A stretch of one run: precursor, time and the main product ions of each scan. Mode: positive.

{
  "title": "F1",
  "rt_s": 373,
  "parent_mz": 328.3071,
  "peaks": [[72.030,12],[80.901,2],[90.045,17],[104.950,5],[184.860,19],[283.245,100],[284.248,22],[285.253,2],[310.301,4],[328.308,12]]
}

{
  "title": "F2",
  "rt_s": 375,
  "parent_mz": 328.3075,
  "peaks": [[72.030,15],[90.045,9],[162.967,3],[184.860,20],[185.861,3],[255.097,3],[283.246,100],[284.248,15],[285.255,3],[328.309,12]]
}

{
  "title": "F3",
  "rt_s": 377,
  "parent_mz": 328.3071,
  "peaks": [[72.030,17],[90.045,15],[104.948,4],[160.985,3],[184.861,40],[185.859,5],[283.246,100],[284.248,22],[326.138,3],[328.312,12]]
}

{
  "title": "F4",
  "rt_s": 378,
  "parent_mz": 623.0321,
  "peaks": [[195.063,11],[393.962,15],[413.966,17],[415.967,22],[455.982,12],[475.987,18],[477.984,32],[540.001,100],[558.013,33],[623.033,98]]
}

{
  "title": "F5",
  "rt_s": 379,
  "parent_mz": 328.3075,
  "peaks": [[72.030,24],[90.047,14],[104.950,9],[184.860,50],[185.861,5],[283.245,100],[284.249,14],[310.294,5]]
}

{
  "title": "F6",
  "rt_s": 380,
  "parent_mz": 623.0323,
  "peaks": [[331.940,9],[351.949,10],[393.962,13],[413.974,10],[455.982,9],[475.990,7],[477.988,19],[540.004,71],[558.010,20],[623.032,100]]
}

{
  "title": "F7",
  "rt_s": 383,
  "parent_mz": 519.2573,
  "peaks": [[104.949,4],[163.006,3],[184.859,9],[195.062,4],[517.373,4],[517.421,2],[519.256,100]]
}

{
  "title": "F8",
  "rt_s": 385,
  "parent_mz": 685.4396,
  "peaks": [[184.046,6],[184.858,16],[195.061,6],[344.784,5],[346.775,12],[519.255,16],[685.441,100]]
}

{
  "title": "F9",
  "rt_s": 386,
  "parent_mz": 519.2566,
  "peaks": [[134.969,2],[184.861,12],[186.968,4],[195.062,4],[337.091,3],[517.437,3],[519.258,100]]
}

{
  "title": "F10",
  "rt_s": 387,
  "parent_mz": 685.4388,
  "peaks": [[153.020,5],[184.864,14],[185.861,7],[195.059,8],[446.712,6],[511.187,5],[519.257,20],[520.254,5],[683.447,6],[685.437,100]]
}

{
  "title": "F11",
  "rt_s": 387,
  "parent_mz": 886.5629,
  "peaks": [[146.948,14],[162.044,7],[195.061,9],[599.514,9],[621.484,36],[622.492,16],[745.479,33],[746.479,26],[804.560,100],[805.561,37]]
}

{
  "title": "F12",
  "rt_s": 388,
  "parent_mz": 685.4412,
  "peaks": [[184.860,13],[255.093,5],[266.871,6],[346.774,7],[446.711,5],[519.248,14],[685.439,100]]
}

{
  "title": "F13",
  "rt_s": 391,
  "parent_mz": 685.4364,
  "peaks": [[184.859,6],[195.062,5],[346.772,5],[519.263,11],[520.262,3],[685.440,100]]
}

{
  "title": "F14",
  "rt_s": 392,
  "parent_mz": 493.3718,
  "peaks": [[184.858,18],[319.163,3],[329.225,4],[363.158,2],[491.373,3],[493.373,100]]
}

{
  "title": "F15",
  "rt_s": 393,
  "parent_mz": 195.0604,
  "peaks": [[68.993,2],[83.013,7],[108.998,4],[110.030,21],[111.014,1],[111.034,1],[123.004,11],[138.030,100],[139.033,6],[195.060,26]]
}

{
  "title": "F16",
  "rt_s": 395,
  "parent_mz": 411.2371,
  "peaks": [[104.950,5],[138.030,4],[162.965,5],[184.862,31],[237.089,8],[329.230,100],[330.232,14],[331.239,6],[353.081,4],[409.202,5]]
}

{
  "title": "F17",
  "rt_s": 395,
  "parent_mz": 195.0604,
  "peaks": [[68.992,1],[83.012,7],[108.998,3],[110.030,23],[111.014,1],[111.033,2],[123.003,14],[138.030,100],[139.033,6],[195.060,30]]
}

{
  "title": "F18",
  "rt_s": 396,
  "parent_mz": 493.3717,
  "peaks": [[160.043,7],[184.860,22],[195.061,13],[266.868,4],[329.228,13],[363.157,4],[491.313,5],[493.370,100]]
}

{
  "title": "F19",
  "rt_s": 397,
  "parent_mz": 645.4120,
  "peaks": [[184.861,5],[195.061,4],[200.838,3],[333.187,4],[346.775,3],[505.232,4],[642.424,5],[643.484,3],[645.414,100]]
}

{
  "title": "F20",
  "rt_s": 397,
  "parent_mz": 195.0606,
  "peaks": [[68.993,2],[83.013,7],[108.998,4],[110.030,23],[111.014,1],[123.004,13],[138.030,100],[139.033,6],[195.061,25]]
}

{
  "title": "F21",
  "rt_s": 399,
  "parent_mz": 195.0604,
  "peaks": [[68.994,1],[83.013,6],[108.998,4],[110.030,25],[111.014,1],[111.033,2],[123.004,15],[138.030,100],[139.033,8],[195.060,26]]
}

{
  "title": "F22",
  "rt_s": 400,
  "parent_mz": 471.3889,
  "peaks": [[148.046,2],[160.044,100],[161.047,10],[177.070,3],[184.861,13],[185.858,3],[312.308,2],[454.359,7],[455.359,2],[469.307,14]]
}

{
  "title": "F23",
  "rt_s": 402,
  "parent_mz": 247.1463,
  "peaks": [[124.047,100],[125.051,7],[148.052,26],[162.969,5],[165.080,6],[184.859,15],[185.859,7]]
}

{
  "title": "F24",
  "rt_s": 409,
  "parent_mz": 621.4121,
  "peaks": [[184.861,8],[351.947,4],[393.961,3],[413.961,4],[415.963,4],[475.985,4],[477.981,7],[540.004,20],[558.010,9],[621.415,100]]
}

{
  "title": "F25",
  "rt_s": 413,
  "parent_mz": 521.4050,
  "peaks": [[184.862,4],[235.113,1],[291.139,1],[346.777,2],[518.371,1],[519.180,1],[519.259,52],[521.405,100]]
}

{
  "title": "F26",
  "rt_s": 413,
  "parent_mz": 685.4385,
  "peaks": [[104.947,1],[184.861,2],[195.062,1],[519.259,5],[520.265,2],[521.406,23],[522.408,7],[543.388,4],[683.605,1],[685.439,100]]
}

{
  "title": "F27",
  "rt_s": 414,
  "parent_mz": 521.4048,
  "peaks": [[184.861,1],[519.258,18],[521.405,100]]
}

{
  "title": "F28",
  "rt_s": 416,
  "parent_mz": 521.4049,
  "peaks": [[104.950,1],[123.004,1],[169.017,1],[184.862,4],[185.866,1],[357.260,1],[519.259,54],[519.408,1],[519.565,1],[521.404,100]]
}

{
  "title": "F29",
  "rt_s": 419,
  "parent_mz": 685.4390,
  "peaks": [[184.859,3],[218.999,1],[284.799,1],[346.772,1],[519.250,2],[520.264,1],[521.410,7],[522.409,2],[683.452,1],[685.440,100]]
}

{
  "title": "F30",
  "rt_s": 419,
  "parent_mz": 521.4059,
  "peaks": [[104.952,2],[120.948,2],[134.967,2],[184.860,13],[195.061,2],[296.882,2],[346.779,2],[357.265,2],[519.259,100],[521.405,55]]
}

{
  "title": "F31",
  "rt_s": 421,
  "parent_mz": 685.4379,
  "peaks": [[184.860,3],[186.975,1],[235.109,1],[284.797,1],[346.774,1],[519.258,5],[520.261,1],[521.401,1],[683.390,1],[685.439,100]]
}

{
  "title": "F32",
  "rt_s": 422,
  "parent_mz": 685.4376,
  "peaks": [[184.860,1],[346.781,1],[446.709,1],[519.255,5],[521.405,5],[522.405,1],[599.462,2],[600.447,1],[683.420,1],[685.438,100]]
}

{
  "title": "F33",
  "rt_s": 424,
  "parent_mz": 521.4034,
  "peaks": [[104.950,2],[132.946,2],[175.005,2],[184.861,12],[185.860,3],[195.060,2],[519.258,100],[519.398,2],[521.404,41]]
}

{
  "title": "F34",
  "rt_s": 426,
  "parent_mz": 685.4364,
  "peaks": [[184.862,2],[266.871,1],[284.795,1],[346.772,1],[519.262,6],[520.262,2],[521.399,3],[549.490,2],[683.446,1],[685.437,100]]
}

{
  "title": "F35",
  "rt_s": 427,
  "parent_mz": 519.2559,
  "peaks": [[104.948,4],[123.005,2],[134.965,2],[184.861,10],[268.982,2],[323.137,2],[399.058,4],[517.381,5],[517.459,2],[519.257,100]]
}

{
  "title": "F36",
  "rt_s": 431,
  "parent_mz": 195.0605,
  "peaks": [[68.993,2],[83.012,7],[108.997,5],[110.030,22],[111.014,1],[111.032,1],[123.004,15],[138.030,100],[139.033,7],[195.061,28]]
}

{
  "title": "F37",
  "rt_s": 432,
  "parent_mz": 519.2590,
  "peaks": [[104.951,2],[184.860,11],[185.858,2],[188.983,2],[337.104,2],[517.230,2],[517.354,3],[517.460,2],[519.258,100]]
}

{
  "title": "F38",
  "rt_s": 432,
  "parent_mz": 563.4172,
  "peaks": [[134.968,2],[184.861,9],[282.261,9],[309.311,2],[310.294,8],[327.323,3],[560.519,13],[561.403,2],[561.521,2],[563.419,100]]
}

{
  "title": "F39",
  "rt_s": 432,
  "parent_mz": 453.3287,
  "peaks": [[104.949,8],[107.921,2],[184.860,11],[185.854,3],[186.969,4],[188.017,10],[195.056,2],[200.841,3],[451.213,4],[453.327,100]]
}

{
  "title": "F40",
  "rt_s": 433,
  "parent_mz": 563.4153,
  "peaks": [[184.860,9],[282.261,14],[299.289,5],[310.293,10],[311.303,3],[327.326,3],[560.515,17],[561.400,4],[561.520,3],[563.415,100]]
}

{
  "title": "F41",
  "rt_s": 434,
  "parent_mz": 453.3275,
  "peaks": [[104.949,7],[120.946,3],[160.014,2],[184.861,4],[187.007,3],[188.015,16],[189.022,2],[209.053,2],[268.982,3],[453.327,100]]
}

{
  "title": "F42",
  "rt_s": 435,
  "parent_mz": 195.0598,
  "peaks": [[68.994,2],[83.013,4],[108.997,4],[110.029,22],[111.013,3],[111.032,2],[123.003,12],[138.029,100],[139.032,7],[195.059,26]]
}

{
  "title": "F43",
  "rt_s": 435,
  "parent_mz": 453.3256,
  "peaks": [[104.950,23],[107.923,4],[160.988,5],[184.859,20],[188.016,18],[189.018,9],[453.326,100]]
}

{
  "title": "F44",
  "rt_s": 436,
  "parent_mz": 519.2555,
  "peaks": [[104.949,3],[134.966,3],[160.989,2],[175.004,2],[184.859,12],[200.832,2],[237.009,2],[517.236,2],[517.366,2],[519.256,100]]
}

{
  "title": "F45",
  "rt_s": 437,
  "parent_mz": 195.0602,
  "peaks": [[68.995,1],[80.996,2],[83.012,6],[108.999,2],[110.029,27],[111.033,1],[123.004,14],[138.030,100],[139.032,6],[195.060,31]]
}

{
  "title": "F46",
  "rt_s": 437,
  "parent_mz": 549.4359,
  "peaks": [[104.949,4],[120.949,4],[156.957,4],[160.002,2],[184.860,13],[185.864,2],[346.770,2],[399.053,4],[547.238,3],[549.436,100]]
}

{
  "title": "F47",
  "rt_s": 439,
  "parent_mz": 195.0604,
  "peaks": [[68.992,1],[83.013,5],[96.996,1],[108.998,3],[110.030,21],[111.013,1],[123.003,10],[138.030,100],[139.033,6],[195.060,27]]
}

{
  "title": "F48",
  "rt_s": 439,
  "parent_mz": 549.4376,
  "peaks": [[104.950,5],[120.947,4],[134.966,5],[140.938,3],[184.861,13],[298.330,3],[324.832,3],[324.904,3],[346.775,2],[549.434,100]]
}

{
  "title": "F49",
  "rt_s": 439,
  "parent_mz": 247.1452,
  "peaks": [[82.897,5],[83.015,7],[104.952,8],[107.020,6],[124.048,100],[148.052,24],[184.861,23],[185.864,6],[189.084,6]]
}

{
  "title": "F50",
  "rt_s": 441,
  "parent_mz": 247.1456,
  "peaks": [[107.018,16],[124.048,100],[125.050,7],[148.053,23],[162.967,4],[165.082,6],[184.862,10],[189.085,6]]
}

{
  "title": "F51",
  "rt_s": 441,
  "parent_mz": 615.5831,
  "peaks": [[132.950,3],[134.970,3],[160.986,4],[184.858,9],[186.966,9],[266.873,4],[284.802,3],[613.503,8],[613.565,11],[615.582,100]]
}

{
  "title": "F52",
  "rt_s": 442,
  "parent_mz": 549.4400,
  "peaks": [[104.952,23],[120.951,14],[134.965,19],[184.860,78],[186.967,12],[263.094,11],[265.115,14],[346.773,12],[547.363,14],[549.437,100]]
}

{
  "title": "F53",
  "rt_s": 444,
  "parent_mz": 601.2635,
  "peaks": [[156.949,4],[184.859,8],[281.118,3],[337.092,4],[519.260,100],[520.259,29],[521.272,3],[598.448,8],[599.419,18],[599.505,9]]
}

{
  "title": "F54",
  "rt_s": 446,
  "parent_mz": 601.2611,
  "peaks": [[120.949,5],[184.861,10],[197.052,6],[342.199,6],[519.257,100],[520.263,30],[561.913,5],[598.450,9],[599.410,10],[599.503,11]]
}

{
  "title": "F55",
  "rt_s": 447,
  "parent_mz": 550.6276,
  "peaks": [[104.949,6],[134.966,6],[184.859,5],[186.969,5],[298.334,6],[349.185,5],[399.051,4],[547.423,5],[548.375,5],[550.626,100]]
}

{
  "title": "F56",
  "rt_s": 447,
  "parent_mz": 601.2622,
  "peaks": [[104.948,7],[175.007,7],[184.859,8],[342.198,4],[343.196,5],[519.259,100],[520.261,26],[521.266,5],[598.448,5],[599.483,7]]
}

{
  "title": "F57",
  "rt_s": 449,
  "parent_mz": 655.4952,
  "peaks": [[179.078,5],[237.090,6],[319.204,10],[519.257,6],[653.378,6],[655.493,100]]
}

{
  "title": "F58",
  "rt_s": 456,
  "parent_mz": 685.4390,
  "peaks": [[519.253,2],[520.261,1],[685.438,100]]
}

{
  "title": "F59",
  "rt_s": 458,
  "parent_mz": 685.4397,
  "peaks": [[519.260,2],[520.265,1],[647.369,1],[685.440,100]]
}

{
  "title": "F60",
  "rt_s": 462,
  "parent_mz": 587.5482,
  "peaks": [[104.952,2],[184.860,2],[186.967,1],[209.054,2],[267.067,1],[579.923,1],[585.460,1],[585.535,1],[587.550,100]]
}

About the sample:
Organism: Pseudomonas fluorescens
MS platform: impact HD
Extract: 50% methanol in water
Material: ground coffee culture extract
Time: day 0
Title: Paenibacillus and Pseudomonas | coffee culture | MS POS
